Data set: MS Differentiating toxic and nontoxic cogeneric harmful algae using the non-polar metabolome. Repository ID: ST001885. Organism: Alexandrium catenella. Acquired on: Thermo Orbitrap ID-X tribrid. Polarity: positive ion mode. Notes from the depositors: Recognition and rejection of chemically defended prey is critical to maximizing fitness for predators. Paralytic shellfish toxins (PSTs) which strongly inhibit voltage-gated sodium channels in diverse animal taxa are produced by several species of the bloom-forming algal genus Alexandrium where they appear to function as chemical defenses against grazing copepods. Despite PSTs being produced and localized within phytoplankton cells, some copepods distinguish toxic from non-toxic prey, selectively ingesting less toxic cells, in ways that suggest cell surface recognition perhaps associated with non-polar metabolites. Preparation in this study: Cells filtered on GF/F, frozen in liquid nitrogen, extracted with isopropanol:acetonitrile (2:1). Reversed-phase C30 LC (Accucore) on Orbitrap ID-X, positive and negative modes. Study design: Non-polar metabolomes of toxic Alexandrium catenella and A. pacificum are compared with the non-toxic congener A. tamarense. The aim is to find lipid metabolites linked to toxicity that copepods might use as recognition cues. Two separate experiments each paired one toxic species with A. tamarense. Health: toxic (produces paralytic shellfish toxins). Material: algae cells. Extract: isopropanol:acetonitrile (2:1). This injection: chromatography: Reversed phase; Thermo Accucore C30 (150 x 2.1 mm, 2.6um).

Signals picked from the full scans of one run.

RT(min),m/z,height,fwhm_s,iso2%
9.58,958.880,3.8e6,4,-
9.58,479.392,3.0e6,147,-
9.58,1092.990,1.5e6,3,32
9.58,1079.977,1.5e6,3,9
9.58,1013.851,1.4e6,3,20
9.58,1119.005,8.3e5,3,32
9.58,1104.990,8.0e5,2,31
9.58,1039.866,5.8e5,3,28
9.61,838.822,1.5e6,3,19
9.61,1060.927,6.5e5,4,26
9.62,1189.104,3.8e6,3,32
9.62,1109.966,3.8e6,4,30
9.62,1078.995,2.4e6,3,27
9.62,986.911,8.0e5,8,18
9.62,464.373,6.0e5,145,-
9.62,1149.072,4.3e5,5,30
9.63,1201.104,1.1e6,4,31
9.63,1135.981,1.0e6,4,33
9.63,1030.974,9.4e5,4,23
9.63,1215.120,8.8e5,4,36
9.63,1157.042,7.5e5,3,-
9.63,448.327,5.7e5,142,-
9.63,1044.990,7.4e5,7,-
9.63,965.851,5.4e5,6,27
9.63,1411.152,4.3e5,3,49
9.64,1257.073,1.2e6,4,38
9.66,939.835,3.1e6,3,25
9.66,990.943,4.0e5,3,-
9.67,978.942,7.3e5,3,28
9.67,992.958,6.0e5,4,13
9.68,1241.021,1.0e6,3,47
9.69,876.802,1.3e6,5,9
9.69,850.786,9.6e5,4,16
9.69,922.786,6.7e5,3,16
9.69,848.771,6.6e5,5,-
9.69,894.755,4.2e5,3,-
9.69,823.758,3.9e5,5,-
9.72,1403.328,3.0e6,3,57
9.72,1386.302,4.4e5,3,44
9.72,1408.284,4.4e5,3,63
9.73,1159.057,1.9e6,4,25
9.73,1377.313,1.4e6,4,61
9.73,1036.927,1.1e6,3,21
9.73,472.436,4.7e5,144,-
9.74,1203.120,2.9e6,4,40
9.74,1137.997,2.8e6,4,34
9.74,1217.136,2.1e6,4,36
9.74,1088.958,7.2e5,3,35
9.74,1107.026,8.9e5,3,38
9.74,1351.297,4.2e5,3,57
9.79,1059.005,5.3e5,4,32
9.80,1047.005,3.9e6,4,26
9.80,967.866,2.9e6,4,22
9.80,1073.021,4.6e5,3,26
9.81,936.896,1.8e6,3,21
9.95,990.942,7.2e5,4,25
9.97,1351.151,3.9e5,4,40
10.05,493.408,1.5e6,144,-
10.14,473.431,3.9e5,133,-
10.18,1301.166,4.8e5,4,53
10.28,876.802,7.3e5,2,14
10.28,922.786,7.3e5,2,21
10.28,822.755,7.2e5,2,15
10.28,848.770,6.3e5,2,-
10.28,850.786,5.5e5,3,23
10.28,894.755,5.4e5,2,-
10.28,868.739,4.3e5,2,-
10.28,896.769,4.3e5,2,-
10.71,876.802,1.7e6,2,21
10.71,848.770,1.1e6,2,-
10.71,822.755,1.1e6,2,15
10.71,850.786,1.1e6,2,-
10.71,922.786,1.1e6,2,-
10.71,894.755,6.0e5,2,-
10.71,868.739,4.5e5,2,-
10.77,876.802,4.9e5,2,-
10.77,850.786,4.5e5,2,-
10.77,922.786,4.3e5,2,-
10.77,822.755,4.3e5,2,-
10.77,848.770,4.3e5,2,-
10.87,876.802,6.5e5,3,-
10.87,922.786,5.2e5,2,-
10.87,822.755,4.9e5,4,-
10.87,850.786,4.8e5,4,-
10.87,848.770,4.2e5,4,-
10.95,876.802,6.8e5,2,29
10.95,922.786,4.7e5,2,16
10.95,822.755,4.6e5,2,12
10.95,850.786,4.4e5,2,-
10.95,848.770,4.4e5,2,-
11.35,922.786,6.1e5,2,-
11.35,876.802,5.8e5,2,-
11.35,848.770,5.5e5,2,-
11.35,822.755,4.8e5,2,-
11.35,894.755,4.7e5,2,-
11.35,850.786,4.2e5,2,-
11.45,876.801,3.9e5,2,-
11.65,413.266,3.3e6,108,-
11.69,301.141,1.5e6,110,-
11.72,393.297,6.4e5,93,-
